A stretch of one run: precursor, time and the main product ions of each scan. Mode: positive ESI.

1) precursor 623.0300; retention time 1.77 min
[51.985,99%]
[165.003,62%]
[307.113,60%]
[333.955,64%]
[339.224,51%]
[350.955,62%]
[359.244,68%]
[393.798,100%]
[393.964,78%]
[394.971,60%]
[405.869,45%]
[413.962,52%]
[415.067,73%]
[416.985,49%]
[446.924,53%]
[456.768,74%]
[457.984,73%]
[470.757,68%]
[477.983,71%]
[517.167,49%]
[530.574,47%]
[540.008,93%]
[541.005,92%]
[550.068,93%]
[560.009,45%]
[572.221,78%]
[619.639,49%]
[623.023,79%]

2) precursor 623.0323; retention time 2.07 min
[112.054,60%]
[126.055,76%]
[268.891,89%]
[269.941,49%]
[272.911,45%]
[292.932,38%]
[316.945,48%]
[321.212,37%]
[341.013,42%]
[342.237,64%]
[352.909,63%]
[352.969,87%]
[359.256,52%]
[419.379,64%]
[438.767,48%]
[457.984,65%]
[465.897,46%]
[477.992,60%]
[494.843,60%]
[510.081,45%]
[519.992,65%]
[540.004,100%]
[540.032,68%]
[541.010,40%]
[546.851,68%]
[548.721,46%]
[558.013,48%]
[623.035,74%]

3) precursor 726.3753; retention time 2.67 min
[127.086,13%]
[138.057,13%]
[152.058,12%]
[171.109,13%]
[181.100,11%]
[204.084,11%]
[212.147,12%]
[244.168,11%]
[312.143,11%]
[318.145,11%]
[330.072,11%]
[341.185,21%]
[358.172,13%]
[358.220,12%]
[424.213,12%]
[438.199,25%]
[455.223,100%]
[455.363,14%]
[456.227,20%]
[456.318,12%]
[457.057,12%]
[488.189,11%]
[550.585,12%]
[556.262,15%]
[557.022,11%]
[565.409,12%]
[576.733,14%]
[726.377,38%]

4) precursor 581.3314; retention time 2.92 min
[98.041,12%]
[139.059,12%]
[155.084,11%]
[157.093,15%]
[171.079,11%]
[177.086,12%]
[183.118,11%]
[183.146,32%]
[195.109,11%]
[199.105,12%]
[211.145,15%]
[212.140,12%]
[225.131,12%]
[226.119,14%]
[274.143,43%]
[371.192,100%]
[379.393,13%]
[391.443,11%]
[397.686,12%]
[399.789,14%]
[410.234,12%]
[424.229,13%]
[426.221,11%]
[447.958,14%]
[456.272,11%]
[499.230,12%]
[518.800,11%]
[565.243,11%]

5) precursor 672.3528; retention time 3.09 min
[129.104,19%]
[141.103,9%]
[147.080,10%]
[187.148,10%]
[198.123,23%]
[203.108,9%]
[203.182,9%]
[226.119,28%]
[227.065,12%]
[245.084,10%]
[247.120,10%]
[334.162,9%]
[355.220,11%]
[359.158,100%]
[359.219,9%]
[360.160,19%]
[361.162,25%]
[393.652,10%]
[425.380,9%]
[452.183,10%]
[456.153,11%]
[458.222,18%]
[459.237,10%]
[510.202,9%]
[513.291,9%]
[563.562,9%]
[582.624,10%]
[633.226,9%]

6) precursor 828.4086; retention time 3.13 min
[131.117,12%]
[213.095,10%]
[226.278,10%]
[232.216,10%]
[243.155,11%]
[258.101,11%]
[310.113,10%]
[341.145,30%]
[341.216,15%]
[342.227,10%]
[343.665,10%]
[353.006,10%]
[374.121,11%]
[423.194,10%]
[440.847,12%]
[458.116,10%]
[470.183,14%]
[488.199,100%]
[561.191,11%]
[587.282,18%]
[628.080,10%]
[651.539,12%]
[664.332,10%]
[665.982,11%]
[786.039,10%]
[794.390,10%]
[825.955,12%]
[828.407,32%]

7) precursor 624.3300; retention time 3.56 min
[86.101,11%]
[185.128,10%]
[213.115,10%]
[227.166,14%]
[261.137,10%]
[270.192,12%]
[287.140,11%]
[299.177,12%]
[306.037,14%]
[320.050,9%]
[370.062,11%]
[375.207,11%]
[416.246,10%]
[417.021,11%]
[439.204,11%]
[452.953,15%]
[455.079,12%]
[464.229,9%]
[472.432,12%]
[472.747,11%]
[499.279,10%]
[524.452,13%]
[542.332,13%]
[549.028,12%]
[556.834,12%]
[582.096,10%]
[622.032,100%]
[622.329,11%]

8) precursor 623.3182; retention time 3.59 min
[120.077,85%]
[145.062,77%]
[163.078,97%]
[169.132,100%]
[171.107,69%]
[171.146,77%]
[183.116,76%]
[199.175,73%]
[232.109,70%]
[233.174,80%]
[242.152,68%]
[243.143,85%]
[280.903,72%]
[283.066,70%]
[301.047,69%]
[331.203,68%]
[337.002,73%]
[393.111,66%]
[425.979,87%]
[448.897,88%]
[464.254,82%]
[464.734,66%]
[477.231,69%]
[499.177,66%]
[518.750,84%]
[526.484,70%]
[573.705,69%]
[621.352,66%]

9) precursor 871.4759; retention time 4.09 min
[174.016,10%]
[213.087,14%]
[214.091,10%]
[231.172,12%]
[263.113,10%]
[298.144,11%]
[316.154,15%]
[326.172,16%]
[327.171,14%]
[416.437,10%]
[429.237,12%]
[430.256,10%]
[439.268,11%]
[443.250,100%]
[444.255,19%]
[445.250,11%]
[549.038,11%]
[618.991,10%]
[641.297,14%]
[663.957,11%]
[726.400,11%]
[727.392,13%]
[736.410,14%]
[737.398,15%]
[754.397,14%]
[755.406,15%]
[774.330,12%]
[871.480,34%]

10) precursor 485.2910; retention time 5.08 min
[158.084,2%]
[159.084,3%]
[159.118,3%]
[175.146,3%]
[198.110,3%]
[213.162,4%]
[227.145,5%]
[227.177,2%]
[228.149,3%]
[229.149,2%]
[241.155,2%]
[255.207,3%]
[302.177,2%]
[319.244,6%]
[337.252,27%]
[337.298,3%]
[338.254,13%]
[412.285,100%]
[413.288,28%]
[414.293,7%]
[430.295,32%]
[431.300,9%]
[432.300,3%]
[448.304,5%]
[449.313,4%]
[450.312,2%]
[466.316,6%]
[470.291,4%]

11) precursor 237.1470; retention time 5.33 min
[105.922,11%]
[116.006,11%]
[133.102,7%]
[145.060,6%]
[149.105,11%]
[152.039,5%]
[154.938,6%]
[156.948,10%]
[166.067,9%]
[167.078,4%]
[168.063,9%]
[168.084,6%]
[170.066,8%]
[176.939,4%]
[179.061,20%]
[180.070,9%]
[185.071,6%]
[188.082,7%]
[188.925,7%]
[192.065,11%]
[193.076,70%]
[194.084,100%]
[195.092,9%]
[198.909,8%]
[207.048,9%]
[222.092,6%]
[226.075,16%]

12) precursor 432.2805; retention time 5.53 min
[125.059,19%]
[154.940,14%]
[184.126,22%]
[222.111,20%]
[241.120,17%]
[245.158,18%]
[252.028,15%]
[260.171,31%]
[262.089,15%]
[263.162,18%]
[265.110,19%]
[289.073,15%]
[289.138,24%]
[289.161,22%]
[292.089,24%]
[298.171,20%]
[313.155,14%]
[317.054,21%]
[321.159,14%]
[325.268,15%]
[331.232,21%]
[338.105,14%]
[362.866,24%]
[383.099,22%]
[385.086,15%]
[387.180,16%]
[413.226,17%]
[432.281,100%]

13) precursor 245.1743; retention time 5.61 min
[98.897,8%]
[104.047,7%]
[117.055,7%]
[123.047,8%]
[123.837,8%]
[124.088,11%]
[128.964,6%]
[130.066,16%]
[130.937,8%]
[131.067,6%]
[144.049,8%]
[145.053,7%]
[150.039,7%]
[158.059,5%]
[158.101,6%]
[159.068,100%]
[160.071,32%]
[172.076,43%]
[173.082,14%]
[173.118,6%]
[179.945,6%]
[185.940,5%]
[199.027,5%]
[199.108,6%]
[200.043,7%]
[200.102,5%]
[230.121,5%]
[245.174,12%]

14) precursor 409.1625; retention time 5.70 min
[93.069,11%]
[113.037,12%]
[117.040,10%]
[123.124,11%]
[133.018,10%]
[157.098,8%]
[184.080,8%]
[197.099,12%]
[199.032,13%]
[207.131,10%]
[214.103,8%]
[216.009,10%]
[217.071,11%]
[229.037,11%]
[233.101,8%]
[233.125,9%]
[237.103,10%]
[238.884,11%]
[279.106,12%]
[285.174,13%]
[289.098,11%]
[301.189,10%]
[331.203,10%]
[333.123,9%]
[353.200,11%]
[355.191,9%]
[357.111,9%]
[409.162,100%]

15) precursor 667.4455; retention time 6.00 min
[318.180,7%]
[321.166,8%]
[326.675,8%]
[335.190,54%]
[336.193,15%]
[337.227,11%]
[337.700,8%]
[344.189,8%]
[351.187,19%]
[351.219,13%]
[353.202,100%]
[354.201,29%]
[357.203,12%]
[365.199,8%]
[371.211,40%]
[371.283,9%]
[372.210,24%]
[412.944,8%]
[423.255,11%]
[465.296,12%]
[474.311,8%]
[488.778,8%]
[591.394,8%]
[613.418,17%]
[630.411,8%]
[631.423,51%]
[632.426,31%]
[633.427,13%]

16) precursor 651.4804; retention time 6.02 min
[302.314,2%]
[319.225,10%]
[320.225,2%]
[335.224,3%]
[337.199,3%]
[337.235,100%]
[338.237,14%]
[339.242,3%]
[613.549,2%]

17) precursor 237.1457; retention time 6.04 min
[55.061,3%]
[102.037,3%]
[111.042,4%]
[117.055,4%]
[123.047,3%]
[130.070,3%]
[143.080,4%]
[152.048,4%]
[153.064,8%]
[154.066,7%]
[155.064,3%]
[165.040,4%]
[166.067,8%]
[167.072,8%]
[168.070,4%]
[168.081,10%]
[179.060,19%]
[180.070,11%]
[192.069,9%]
[192.105,3%]
[193.077,65%]
[193.942,4%]
[194.085,100%]
[195.087,8%]
[197.074,4%]
[198.088,4%]
[222.078,5%]
[226.072,14%]

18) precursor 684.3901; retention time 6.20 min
[171.056,7%]
[269.889,7%]
[270.186,100%]
[271.188,40%]
[272.201,52%]
[272.237,11%]
[273.145,5%]
[273.203,12%]
[287.161,6%]
[335.216,6%]
[365.195,5%]
[365.872,5%]
[370.123,5%]
[371.216,5%]
[378.855,5%]
[383.325,5%]
[384.802,5%]
[393.203,5%]
[410.190,5%]
[435.982,5%]
[437.195,18%]
[447.269,6%]
[448.884,5%]
[450.157,7%]
[509.067,5%]
[548.126,5%]
[595.142,7%]
[607.180,6%]

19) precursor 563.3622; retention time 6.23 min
[93.913,10%]
[132.926,9%]
[136.073,11%]
[142.937,9%]
[152.120,10%]
[206.065,10%]
[227.026,9%]
[229.082,11%]
[261.167,9%]
[263.156,10%]
[272.055,10%]
[272.198,10%]
[275.156,12%]
[282.210,11%]
[285.150,12%]
[289.175,10%]
[291.159,31%]
[293.175,14%]
[294.182,100%]
[295.187,17%]
[318.170,10%]
[318.851,15%]
[325.903,10%]
[354.985,11%]
[356.184,11%]
[376.163,10%]
[434.137,10%]
[471.159,12%]

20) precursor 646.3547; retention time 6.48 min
[86.035,10%]
[114.060,9%]
[144.070,10%]
[155.015,13%]
[162.077,56%]
[163.081,12%]
[173.019,11%]
[192.955,10%]
[247.056,18%]
[275.195,10%]
[295.893,9%]
[301.175,10%]
[307.044,9%]
[312.136,11%]
[313.274,100%]
[314.273,21%]
[315.287,9%]
[338.090,9%]
[361.240,9%]
[375.211,9%]
[378.290,9%]
[391.136,9%]
[417.184,9%]
[451.305,12%]
[463.108,9%]
[467.269,15%]
[508.152,11%]
[591.950,12%]

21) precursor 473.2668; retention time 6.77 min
[120.966,11%]
[125.094,9%]
[143.108,8%]
[144.068,4%]
[145.998,5%]
[153.130,5%]
[156.080,4%]
[164.014,5%]
[171.132,5%]
[187.118,5%]
[221.164,6%]
[267.114,5%]
[279.193,6%]
[306.201,4%]
[311.255,4%]
[313.267,14%]
[315.015,4%]
[316.162,5%]
[354.277,5%]
[375.046,5%]
[415.223,13%]
[426.824,4%]
[433.233,100%]
[433.308,5%]
[434.174,4%]
[434.238,11%]
[449.199,5%]
[471.355,5%]

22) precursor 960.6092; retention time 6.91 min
[303.269,5%]
[317.210,6%]
[339.293,25%]
[339.338,8%]
[340.295,8%]
[342.391,5%]
[367.207,5%]
[385.129,6%]
[419.255,8%]
[447.790,8%]
[462.296,26%]
[462.355,5%]
[463.305,12%]
[468.268,6%]
[480.106,6%]
[480.310,100%]
[480.389,6%]
[481.311,28%]
[482.321,10%]
[502.298,8%]
[513.093,5%]
[527.320,5%]
[597.646,5%]
[663.271,6%]
[669.259,5%]
[679.376,6%]
[703.365,6%]
[722.754,5%]

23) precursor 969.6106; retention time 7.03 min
[164.093,10%]
[189.150,11%]
[195.176,12%]
[205.127,10%]
[221.114,13%]
[245.134,14%]
[258.127,14%]
[281.259,11%]
[300.261,11%]
[316.274,15%]
[321.198,12%]
[322.203,10%]
[334.205,12%]
[525.249,16%]
[583.085,11%]
[589.307,10%]
[599.772,12%]
[641.250,11%]
[672.239,14%]
[673.377,100%]
[674.383,36%]
[675.380,28%]
[678.795,11%]
[679.163,14%]
[690.336,14%]
[695.357,35%]
[696.359,21%]
[825.231,10%]

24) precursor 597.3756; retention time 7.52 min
[166.996,12%]
[189.007,15%]
[201.011,11%]
[205.090,14%]
[215.029,12%]
[223.173,14%]
[260.162,14%]
[273.266,13%]
[292.123,12%]
[298.147,12%]
[301.085,11%]
[301.139,31%]
[308.236,14%]
[310.214,13%]
[317.117,12%]
[319.172,15%]
[319.224,100%]
[320.169,20%]
[320.225,50%]
[321.198,26%]
[322.244,16%]
[327.232,12%]
[380.133,14%]
[390.205,12%]
[495.161,12%]
[569.352,12%]
[594.346,13%]
[595.385,28%]

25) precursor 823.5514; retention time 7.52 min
[126.057,13%]
[184.066,15%]
[184.101,14%]
[212.051,14%]
[227.203,12%]
[245.099,11%]
[264.954,14%]
[287.221,13%]
[298.082,11%]
[301.140,12%]
[316.813,14%]
[380.226,13%]
[390.301,12%]
[435.218,11%]
[473.098,12%]
[509.340,13%]
[512.305,14%]
[515.121,11%]
[527.119,12%]
[527.319,100%]
[528.333,18%]
[528.420,14%]
[529.319,15%]
[544.298,21%]
[549.317,15%]
[561.299,13%]
[586.271,14%]
[820.470,11%]

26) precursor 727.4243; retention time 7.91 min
[151.046,8%]
[184.074,12%]
[187.148,8%]
[207.194,9%]
[215.090,10%]
[301.158,8%]
[315.107,29%]
[329.087,8%]
[333.116,9%]
[345.247,7%]
[359.320,8%]
[364.197,10%]
[366.313,7%]
[383.193,7%]
[384.267,8%]
[395.139,7%]
[421.233,7%]
[427.169,7%]
[435.304,27%]
[436.310,8%]
[503.252,12%]
[557.289,7%]
[575.316,8%]
[581.401,8%]
[589.139,11%]
[668.491,8%]
[723.813,7%]
[727.422,100%]

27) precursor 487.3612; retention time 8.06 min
[107.071,10%]
[139.083,11%]
[148.090,8%]
[149.069,8%]
[152.091,10%]
[200.989,8%]
[201.107,8%]
[209.127,8%]
[219.915,9%]
[233.131,10%]
[237.136,7%]
[243.140,12%]
[247.139,9%]
[248.892,12%]
[276.113,7%]
[279.037,7%]
[301.144,17%]
[315.170,7%]
[335.267,10%]
[363.291,8%]
[365.229,7%]
[402.261,7%]
[407.738,9%]
[468.449,10%]
[470.326,8%]
[471.301,9%]
[473.275,8%]
[487.362,100%]

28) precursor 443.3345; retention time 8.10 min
[95.087,11%]
[141.099,12%]
[142.949,10%]
[149.078,8%]
[151.104,8%]
[157.033,11%]
[191.137,7%]
[191.178,10%]
[199.072,7%]
[209.187,7%]
[215.201,9%]
[222.078,8%]
[261.132,8%]
[286.312,12%]
[295.144,7%]
[322.189,9%]
[329.249,9%]
[338.972,7%]
[339.125,8%]
[344.269,9%]
[347.297,7%]
[363.336,7%]
[376.190,8%]
[387.340,9%]
[400.306,7%]
[441.202,7%]
[441.298,7%]
[443.331,100%]

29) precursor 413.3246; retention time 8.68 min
[94.065,8%]
[95.074,8%]
[95.087,7%]
[99.081,12%]
[106.082,7%]
[109.065,7%]
[123.082,8%]
[130.097,6%]
[153.989,8%]
[163.147,7%]
[183.067,7%]
[184.075,8%]
[198.139,7%]
[201.062,7%]
[217.080,9%]
[224.073,9%]
[236.161,8%]
[247.242,7%]
[287.005,6%]
[325.326,7%]
[335.813,9%]
[356.383,6%]
[357.254,8%]
[361.308,7%]
[367.266,10%]
[368.290,8%]
[369.309,8%]
[413.326,100%]

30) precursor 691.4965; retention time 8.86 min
[135.084,5%]
[184.072,12%]
[194.158,5%]
[224.100,5%]
[279.100,5%]
[283.139,5%]
[311.290,5%]
[357.235,5%]
[359.263,5%]
[362.151,5%]
[363.301,8%]
[365.142,5%]
[369.244,5%]
[393.167,5%]
[408.287,5%]
[421.804,5%]
[422.221,5%]
[475.483,5%]
[506.840,5%]
[523.460,6%]
[551.516,7%]
[552.515,5%]
[606.248,5%]
[688.764,5%]
[688.858,5%]
[689.516,5%]
[689.662,5%]
[691.494,100%]

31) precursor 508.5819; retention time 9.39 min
[101.069,8%]
[111.084,8%]
[125.066,9%]
[158.111,8%]
[179.122,9%]
[184.072,9%]
[189.108,7%]
[193.112,9%]
[225.044,8%]
[229.121,9%]
[235.181,8%]
[242.177,7%]
[254.245,9%]
[254.282,15%]
[261.195,9%]
[270.312,9%]
[282.319,14%]
[286.309,10%]
[289.273,7%]
[293.198,9%]
[297.282,11%]
[415.322,8%]
[419.257,9%]
[492.560,23%]
[495.334,9%]
[506.404,14%]
[506.582,9%]
[508.583,100%]

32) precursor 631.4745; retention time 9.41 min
[124.094,12%]
[140.099,15%]
[147.051,14%]
[147.117,12%]
[156.138,13%]
[165.114,11%]
[227.125,14%]
[235.191,14%]
[240.136,12%]
[256.265,13%]
[259.246,13%]
[260.181,13%]
[271.095,15%]
[331.138,12%]
[333.127,15%]
[347.282,12%]
[361.288,14%]
[375.165,15%]
[387.239,13%]
[391.231,13%]
[417.330,14%]
[439.504,12%]
[560.570,13%]
[581.248,12%]
[583.488,12%]
[584.511,13%]
[585.545,14%]
[631.476,100%]

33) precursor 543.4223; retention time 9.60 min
[95.087,12%]
[162.095,15%]
[179.100,13%]
[187.037,12%]
[190.099,14%]
[191.183,12%]
[203.080,13%]
[215.189,15%]
[216.079,14%]
[228.078,13%]
[234.106,14%]
[267.127,13%]
[267.149,13%]
[270.243,14%]
[300.289,12%]
[314.126,14%]
[326.309,13%]
[373.242,12%]
[375.130,12%]
[395.231,13%]
[411.245,13%]
[421.298,14%]
[461.400,12%]
[495.369,12%]
[523.537,14%]
[540.564,14%]
[541.412,13%]
[543.420,100%]

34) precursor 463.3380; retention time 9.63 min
[83.059,71%]
[101.073,72%]
[107.061,86%]
[110.101,57%]
[125.070,77%]
[149.022,71%]
[150.104,92%]
[155.146,77%]
[187.148,84%]
[213.089,69%]
[242.220,57%]
[247.814,57%]
[253.254,60%]
[261.153,84%]
[261.256,70%]
[273.223,79%]
[298.269,62%]
[317.167,59%]
[364.166,66%]
[389.310,57%]
[397.214,59%]
[421.286,66%]
[421.323,100%]
[425.458,65%]
[444.372,69%]
[461.248,73%]
[461.287,71%]
[461.338,59%]

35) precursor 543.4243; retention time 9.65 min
[89.057,9%]
[116.111,13%]
[123.117,9%]
[124.083,11%]
[143.992,9%]
[144.140,11%]
[146.156,9%]
[161.077,10%]
[163.149,10%]
[166.098,13%]
[167.147,10%]
[191.101,10%]
[193.165,10%]
[219.161,9%]
[282.273,9%]
[286.988,10%]
[294.104,10%]
[330.281,10%]
[335.234,9%]
[347.182,9%]
[361.376,10%]
[444.846,9%]
[458.210,9%]
[484.363,9%]
[504.279,10%]
[526.288,9%]
[541.227,10%]
[543.420,100%]

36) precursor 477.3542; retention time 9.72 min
[95.085,31%]
[119.103,31%]
[125.001,34%]
[126.969,31%]
[131.083,32%]
[134.058,31%]
[135.077,31%]
[144.125,31%]
[161.130,31%]
[170.162,34%]
[173.134,35%]
[217.121,35%]
[228.226,46%]
[228.261,32%]
[232.209,34%]
[303.165,36%]
[324.144,34%]
[353.286,39%]
[360.179,33%]
[365.354,37%]
[399.114,39%]
[428.341,35%]
[433.292,32%]
[441.340,33%]
[458.308,36%]
[467.133,33%]
[475.324,32%]
[475.374,100%]

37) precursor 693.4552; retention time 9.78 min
[102.069,7%]
[160.814,6%]
[197.082,5%]
[211.088,9%]
[228.135,6%]
[267.149,5%]
[290.129,6%]
[321.240,12%]
[322.100,5%]
[323.271,5%]
[333.261,6%]
[349.253,6%]
[367.324,11%]
[411.136,6%]
[421.306,5%]
[437.217,6%]
[438.208,5%]
[505.347,12%]
[506.350,5%]
[551.499,6%]
[569.461,5%]
[610.435,5%]
[655.609,5%]
[690.530,6%]
[691.434,11%]
[691.475,6%]
[691.514,6%]
[693.455,100%]

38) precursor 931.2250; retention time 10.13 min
[221.084,18%]
[239.093,17%]
[282.056,30%]
[299.064,13%]
[300.059,12%]
[301.059,13%]
[355.073,33%]
[356.074,30%]
[357.069,51%]
[358.071,29%]
[359.046,12%]
[360.029,17%]
[361.037,15%]
[371.100,40%]
[373.102,53%]
[374.096,25%]
[375.100,13%]
[429.089,13%]
[430.088,38%]
[431.089,41%]
[431.147,12%]
[432.096,16%]
[445.116,16%]
[447.119,12%]
[448.114,23%]
[449.115,19%]
[929.225,100%]
[931.222,71%]

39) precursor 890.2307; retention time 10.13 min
[149.043,24%]
[167.055,12%]
[179.199,14%]
[207.032,15%]
[221.083,52%]
[225.045,20%]
[239.092,30%]
[241.093,13%]
[281.053,23%]
[282.052,18%]
[295.105,17%]
[299.061,55%]
[300.067,14%]
[313.116,17%]
[343.019,12%]
[355.071,100%]
[356.069,63%]
[357.067,29%]
[359.027,57%]
[360.022,16%]
[362.027,14%]
[415.032,15%]
[416.036,20%]
[429.090,62%]
[430.092,18%]
[431.084,25%]
[432.085,13%]
[503.108,14%]

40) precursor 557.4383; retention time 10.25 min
[97.079,9%]
[101.068,7%]
[116.100,10%]
[123.117,9%]
[124.090,11%]
[125.059,8%]
[151.107,9%]
[156.041,9%]
[166.095,12%]
[175.148,8%]
[176.120,9%]
[207.122,11%]
[213.173,8%]
[228.024,9%]
[249.121,11%]
[270.235,8%]
[298.363,8%]
[380.269,10%]
[382.318,9%]
[423.399,9%]
[437.344,8%]
[450.427,8%]
[513.382,8%]
[515.325,9%]
[554.430,8%]
[555.395,9%]
[555.461,8%]
[557.438,100%]

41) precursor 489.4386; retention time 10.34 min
[96.088,5%]
[97.075,7%]
[117.064,5%]
[121.103,6%]
[124.087,6%]
[151.107,5%]
[164.080,5%]
[191.142,6%]
[201.169,5%]
[203.091,5%]
[203.182,5%]
[227.222,5%]
[242.217,6%]
[242.294,10%]
[270.242,17%]
[286.935,5%]
[298.280,6%]
[300.168,5%]
[335.234,5%]
[373.354,5%]
[395.212,5%]
[421.404,8%]
[443.385,10%]
[486.380,5%]
[487.354,6%]
[487.406,5%]
[487.440,5%]
[489.439,100%]

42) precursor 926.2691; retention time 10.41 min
[224.065,19%]
[239.096,24%]
[281.056,16%]
[285.009,13%]
[297.084,36%]
[298.078,15%]
[299.064,28%]
[301.065,13%]
[355.071,84%]
[356.074,30%]
[357.065,20%]
[358.071,12%]
[359.033,22%]
[360.032,11%]
[371.100,71%]
[372.100,39%]
[373.099,37%]
[374.094,18%]
[415.036,12%]
[429.089,90%]
[430.089,17%]
[431.087,18%]
[445.121,54%]
[446.126,26%]
[447.116,12%]
[503.106,17%]
[922.016,100%]
[923.015,57%]

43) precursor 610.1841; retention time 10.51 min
[101.068,35%]
[147.066,31%]
[149.043,39%]
[149.065,16%]
[167.061,26%]
[221.083,43%]
[221.116,14%]
[239.092,61%]
[260.168,33%]
[267.000,28%]
[283.044,16%]
[285.009,49%]
[286.013,24%]
[287.008,20%]
[299.058,69%]
[301.057,28%]
[303.013,26%]
[341.251,15%]
[345.976,15%]
[355.068,100%]
[356.072,28%]
[358.070,36%]
[373.081,16%]
[400.984,19%]
[414.966,19%]
[415.034,30%]
[418.994,30%]
[537.220,16%]

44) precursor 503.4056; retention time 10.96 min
[97.108,55%]
[110.072,55%]
[161.135,44%]
[193.115,49%]
[207.174,51%]
[207.208,46%]
[215.087,44%]
[235.239,55%]
[259.195,51%]
[260.166,45%]
[264.275,47%]
[277.171,49%]
[282.127,45%]
[284.299,47%]
[306.166,45%]
[317.015,57%]
[335.336,45%]
[336.138,58%]
[378.174,45%]
[387.219,48%]
[420.332,45%]
[447.378,46%]
[455.312,51%]
[457.400,78%]
[475.388,48%]
[501.392,81%]
[501.428,100%]
[503.409,83%]

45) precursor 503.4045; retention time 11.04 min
[93.029,76%]
[98.062,66%]
[111.113,72%]
[122.100,77%]
[124.087,72%]
[137.097,81%]
[177.161,72%]
[182.173,71%]
[189.057,83%]
[191.054,76%]
[210.079,66%]
[223.089,63%]
[256.270,69%]
[262.253,64%]
[271.167,89%]
[273.250,65%]
[283.096,73%]
[299.157,65%]
[324.319,66%]
[421.221,70%]
[455.395,100%]
[459.392,70%]
[460.399,65%]
[461.398,70%]
[485.412,77%]
[501.383,76%]
[501.423,92%]
[501.527,65%]

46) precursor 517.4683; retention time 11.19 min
[91.057,8%]
[101.069,8%]
[121.066,8%]
[123.088,8%]
[137.092,8%]
[157.093,8%]
[195.132,8%]
[213.119,9%]
[247.133,8%]
[261.128,8%]
[261.170,8%]
[262.170,8%]
[270.253,16%]
[298.272,14%]
[299.274,8%]
[354.337,7%]
[372.230,11%]
[471.344,8%]
[471.417,8%]
[472.406,8%]
[473.425,8%]
[483.370,9%]
[514.425,15%]
[515.243,8%]
[515.348,10%]
[515.426,13%]
[515.472,14%]
[517.469,100%]

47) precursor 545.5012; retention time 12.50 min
[124.083,16%]
[132.100,22%]
[224.026,18%]
[236.103,15%]
[249.133,16%]
[255.057,16%]
[255.235,18%]
[260.164,15%]
[268.206,17%]
[272.153,17%]
[275.089,14%]
[287.167,18%]
[288.195,16%]
[301.178,20%]
[321.173,16%]
[331.232,16%]
[332.199,16%]
[359.142,15%]
[376.313,15%]
[393.199,14%]
[396.275,15%]
[460.113,15%]
[499.375,16%]
[499.440,15%]
[542.578,16%]
[543.471,37%]
[543.572,20%]
[545.502,100%]

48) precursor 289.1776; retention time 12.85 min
[83.085,8%]
[107.065,7%]
[117.068,7%]
[124.085,15%]
[131.064,5%]
[146.064,9%]
[147.015,6%]
[147.067,16%]
[147.104,7%]
[148.087,8%]
[149.098,9%]
[150.103,6%]
[161.045,7%]
[161.097,6%]
[166.099,18%]
[166.205,6%]
[167.087,6%]
[175.064,100%]
[176.065,31%]
[186.056,10%]
[187.058,10%]
[188.069,31%]
[189.074,13%]
[202.086,9%]
[203.092,6%]
[277.942,6%]
[286.258,6%]
[287.120,6%]

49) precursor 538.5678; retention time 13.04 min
[116.903,12%]
[144.990,11%]
[149.129,11%]
[167.991,11%]
[178.139,12%]
[187.151,12%]
[252.269,16%]
[253.314,17%]
[254.248,12%]
[264.268,100%]
[265.277,35%]
[267.260,11%]
[282.321,12%]
[283.286,15%]
[286.050,11%]
[286.310,12%]
[298.140,13%]
[324.333,12%]
[346.190,15%]
[347.204,12%]
[380.768,13%]
[408.787,12%]
[425.257,12%]
[480.563,11%]
[484.335,12%]
[494.525,25%]
[536.337,13%]
[536.587,39%]

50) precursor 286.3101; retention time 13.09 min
[45.912,11%]
[124.087,19%]
[130.068,11%]
[146.062,17%]
[147.068,18%]
[147.116,10%]
[148.082,10%]
[156.083,10%]
[162.064,11%]
[166.097,17%]
[174.055,10%]
[174.061,17%]
[175.064,85%]
[176.066,29%]
[176.109,12%]
[180.989,11%]
[186.057,100%]
[187.061,25%]
[188.070,19%]
[200.071,14%]
[201.080,12%]
[202.084,26%]
[214.084,13%]
[226.050,13%]
[240.232,16%]
[241.240,10%]
[270.117,10%]
[284.338,10%]

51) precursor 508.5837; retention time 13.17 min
[98.104,9%]
[124.092,11%]
[130.159,9%]
[140.910,9%]
[173.097,9%]
[193.079,9%]
[213.124,10%]
[222.835,10%]
[230.143,10%]
[235.084,8%]
[236.201,9%]
[241.012,10%]
[242.923,9%]
[254.285,9%]
[256.313,11%]
[268.061,9%]
[268.301,10%]
[275.153,9%]
[287.319,9%]
[296.153,9%]
[312.294,9%]
[339.342,9%]
[450.356,8%]
[450.486,11%]
[488.339,9%]
[492.543,11%]
[505.450,9%]
[508.582,100%]

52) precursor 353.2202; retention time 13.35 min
[85.957,6%]
[102.956,6%]
[118.066,5%]
[124.088,17%]
[124.123,6%]
[126.980,5%]
[134.060,5%]
[147.095,6%]
[148.088,100%]
[148.114,5%]
[149.068,6%]
[149.088,8%]
[158.987,6%]
[172.085,6%]
[184.207,6%]
[189.112,6%]
[190.104,8%]
[201.116,7%]
[207.048,6%]
[213.113,10%]
[230.141,79%]
[230.183,6%]
[231.142,27%]
[268.907,5%]
[279.140,6%]
[280.067,6%]
[291.855,5%]
[295.216,6%]

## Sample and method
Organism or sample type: Pseudomonas aeruginosa
Mass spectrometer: maXis
Study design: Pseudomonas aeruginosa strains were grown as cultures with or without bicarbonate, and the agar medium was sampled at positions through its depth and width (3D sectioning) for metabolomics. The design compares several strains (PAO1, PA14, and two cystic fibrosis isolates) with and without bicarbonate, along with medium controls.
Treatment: no bicarbonate (control)
Strain: PACF08
Data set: Bicarbonate and Pseudomonas 3D
